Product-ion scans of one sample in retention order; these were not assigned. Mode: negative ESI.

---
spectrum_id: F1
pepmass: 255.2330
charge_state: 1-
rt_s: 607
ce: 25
productMz: [116.0980, 255.2323]
rel_int: [3, 100]

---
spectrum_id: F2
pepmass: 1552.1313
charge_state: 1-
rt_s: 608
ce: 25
productMz: [78.9578, 85.1702, 140.0112, 196.0376, 259.2427, 283.2642, 303.2328, 462.2999, 480.3092, 766.5397]
rel_int: [1, 3, 2, 2, 6, 42, 100, 2, 9, 83]

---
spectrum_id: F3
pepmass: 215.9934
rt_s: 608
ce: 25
productMz: [144.0080, 215.9930]
rel_int: [2, 100]

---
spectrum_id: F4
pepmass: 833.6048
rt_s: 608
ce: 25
productMz: [279.2327, 280.2364, 281.2394, 282.2431, 283.2660, 284.2675, 285.2697, 771.5720, 772.5746, 773.5805]
rel_int: [64, 74, 46, 15, 24, 24, 15, 8, 10, 100]

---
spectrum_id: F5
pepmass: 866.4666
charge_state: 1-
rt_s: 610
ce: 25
productMz: [179.8913, 196.8944, 283.2667, 303.2335, 328.2365, 546.2293, 806.4201, 806.5991, 848.4499, 866.4641]
rel_int: [11, 16, 25, 21, 14, 19, 52, 37, 28, 100]

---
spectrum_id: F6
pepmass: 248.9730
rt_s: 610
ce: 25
productMz: [248.9730, 249.0358, 249.1498]
rel_int: [100, 1, 1]

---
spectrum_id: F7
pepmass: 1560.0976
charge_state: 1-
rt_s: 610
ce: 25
productMz: [140.0110, 259.2430, 283.2643, 285.2578, 303.2328, 309.2812, 329.2485, 480.3096, 766.5396, 792.5550]
rel_int: [5, 5, 71, 6, 100, 4, 77, 15, 61, 72]

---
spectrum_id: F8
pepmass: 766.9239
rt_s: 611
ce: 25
productMz: [140.0111, 196.0376, 205.1958, 259.2431, 283.2642, 284.2683, 303.2329, 304.2362, 462.3000, 480.3097]
rel_int: [4, 3, 1, 8, 43, 4, 100, 11, 2, 8]

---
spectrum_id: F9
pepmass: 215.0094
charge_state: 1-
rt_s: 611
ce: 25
productMz: [214.9600, 215.0093, 215.1276]
rel_int: [1, 100, 1]

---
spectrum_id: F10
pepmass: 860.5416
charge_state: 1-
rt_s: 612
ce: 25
productMz: [112.9845, 283.2648, 285.2596, 301.2389, 303.2335, 309.2811, 329.2483, 480.3120, 792.5554, 860.5399]
rel_int: [13, 44, 8, 5, 10, 4, 100, 6, 81, 6]

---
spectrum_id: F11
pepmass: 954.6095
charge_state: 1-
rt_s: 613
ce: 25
productMz: [152.9952, 283.2642, 285.2587, 329.2485, 419.2566, 480.3086, 530.2304, 792.5563, 834.5687, 954.6100]
rel_int: [7, 51, 17, 100, 10, 15, 5, 91, 6, 80]

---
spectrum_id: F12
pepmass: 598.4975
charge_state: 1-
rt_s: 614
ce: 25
productMz: [144.9071, 239.0115, 239.0742, 287.2177, 301.2127, 453.4322]
rel_int: [30, 30, 30, 26, 100, 28]

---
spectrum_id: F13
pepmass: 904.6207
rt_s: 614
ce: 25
productMz: [96.9588, 110.9410, 226.1475, 279.2332, 644.8361, 742.5563, 768.5450, 844.5936, 904.6192]
rel_int: [1, 1, 1, 1, 1, 1, 1, 1, 100]

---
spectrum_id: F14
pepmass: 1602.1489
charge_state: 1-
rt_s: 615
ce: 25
productMz: [140.0106, 259.2431, 283.2643, 284.2679, 303.2328, 304.2362, 480.3093, 481.3128, 766.5397, 767.5430]
rel_int: [3, 6, 40, 10, 100, 27, 9, 3, 52, 47]

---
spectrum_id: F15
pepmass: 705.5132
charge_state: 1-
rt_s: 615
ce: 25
productMz: [92.9379, 191.8608, 257.2784, 279.2318, 301.2383, 458.8901, 567.7456]
rel_int: [17, 20, 19, 100, 19, 18, 21]

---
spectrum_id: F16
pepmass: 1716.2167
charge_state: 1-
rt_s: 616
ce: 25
productMz: [91.1757, 283.2643, 285.2580, 301.2052, 301.2472, 329.2484, 508.3367, 820.5867, 879.6071, 880.5992]
rel_int: [4, 29, 13, 7, 4, 67, 8, 100, 5, 6]

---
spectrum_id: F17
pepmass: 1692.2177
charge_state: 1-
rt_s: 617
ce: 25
productMz: [283.2646, 284.2679, 301.2072, 305.2484, 306.2520, 329.2490, 796.5886, 797.5919, 820.5852, 821.5887]
rel_int: [73, 24, 25, 100, 26, 90, 76, 64, 81, 67]

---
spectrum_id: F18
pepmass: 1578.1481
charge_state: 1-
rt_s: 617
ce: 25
productMz: [140.0107, 196.0369, 259.2415, 279.2325, 281.2471, 283.2640, 303.2325, 480.3086, 742.5391, 766.5392]
rel_int: [5, 4, 4, 65, 6, 64, 100, 15, 45, 75]

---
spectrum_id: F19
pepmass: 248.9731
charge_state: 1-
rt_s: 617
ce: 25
productMz: [248.9115, 248.9729, 249.0349, 249.1496]
rel_int: [1, 100, 1, 1]

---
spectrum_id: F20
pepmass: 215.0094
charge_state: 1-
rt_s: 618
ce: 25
productMz: [214.9600, 215.0094, 215.0480, 215.0579, 215.1276]
rel_int: [1, 100, 1, 1, 1]

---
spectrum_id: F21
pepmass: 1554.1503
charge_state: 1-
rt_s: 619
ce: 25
productMz: [82.5039, 279.2332, 283.2649, 301.2211, 327.2351, 328.2382, 480.3111, 742.5410, 775.5502, 776.5484]
rel_int: [3, 100, 34, 3, 4, 3, 6, 70, 3, 3]

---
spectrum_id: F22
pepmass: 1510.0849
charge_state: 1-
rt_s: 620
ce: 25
productMz: [279.2330, 280.2361, 283.2640, 284.2678, 303.2332, 304.2366, 742.5411, 743.5433, 766.5361, 767.5413]
rel_int: [97, 25, 67, 21, 100, 33, 40, 39, 48, 49]

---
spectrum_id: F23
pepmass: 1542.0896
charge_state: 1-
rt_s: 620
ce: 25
productMz: [279.2318, 283.2392, 283.2651, 301.2130, 303.2326, 327.2324, 464.3146, 480.3109, 766.5389, 774.5453]
rel_int: [27, 15, 32, 25, 100, 83, 22, 10, 67, 84]

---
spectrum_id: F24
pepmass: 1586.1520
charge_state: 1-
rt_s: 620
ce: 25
productMz: [283.2409, 284.2461, 301.2027, 327.2325, 328.2350, 331.2636, 464.3160, 750.5440, 774.5458, 775.5475]
rel_int: [42, 10, 11, 98, 36, 27, 26, 11, 94, 100]

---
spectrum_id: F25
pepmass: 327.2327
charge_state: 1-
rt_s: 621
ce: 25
productMz: [229.1944, 256.2729, 283.2419]
rel_int: [32, 31, 100]

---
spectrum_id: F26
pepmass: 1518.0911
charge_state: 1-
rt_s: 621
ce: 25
productMz: [229.1964, 279.2328, 283.2399, 283.2653, 327.2328, 446.3045, 464.3147, 480.3093, 742.5396, 774.5449]
rel_int: [4, 100, 13, 24, 78, 6, 22, 5, 65, 94]

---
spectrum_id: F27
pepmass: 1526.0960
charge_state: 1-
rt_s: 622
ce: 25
productMz: [279.2324, 283.2430, 327.2331, 331.2643, 436.2802, 464.3149, 742.5449, 748.9366, 750.5445, 774.5450]
rel_int: [12, 26, 65, 100, 11, 18, 8, 6, 72, 77]

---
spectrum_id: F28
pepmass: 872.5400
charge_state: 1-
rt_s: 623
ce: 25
productMz: [96.9590, 112.9843, 279.2331, 283.2417, 297.2797, 301.2114, 327.2325, 494.3272, 564.2612, 804.5547]
rel_int: [8, 8, 6, 32, 60, 14, 91, 16, 6, 100]

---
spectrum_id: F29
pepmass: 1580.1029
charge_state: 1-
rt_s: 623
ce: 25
productMz: [279.2330, 280.2351, 283.2392, 297.2807, 327.2324, 328.2366, 774.5473, 775.5463, 804.5574, 805.5592]
rel_int: [16, 15, 29, 31, 100, 31, 41, 40, 34, 46]

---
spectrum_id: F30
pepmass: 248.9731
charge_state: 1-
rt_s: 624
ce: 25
productMz: [248.9112, 248.9729, 249.0345, 249.1498]
rel_int: [1, 100, 1, 1]

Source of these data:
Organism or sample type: Mus musculus
MS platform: Thermo Q Exactive Plus Orbitrap
Genotype: wild type
Treatment: 24 h fasting then N-acetylcysteine
Method: negative mode, reversed phase C18
Material: liver
Time: 3 h NAC
Sample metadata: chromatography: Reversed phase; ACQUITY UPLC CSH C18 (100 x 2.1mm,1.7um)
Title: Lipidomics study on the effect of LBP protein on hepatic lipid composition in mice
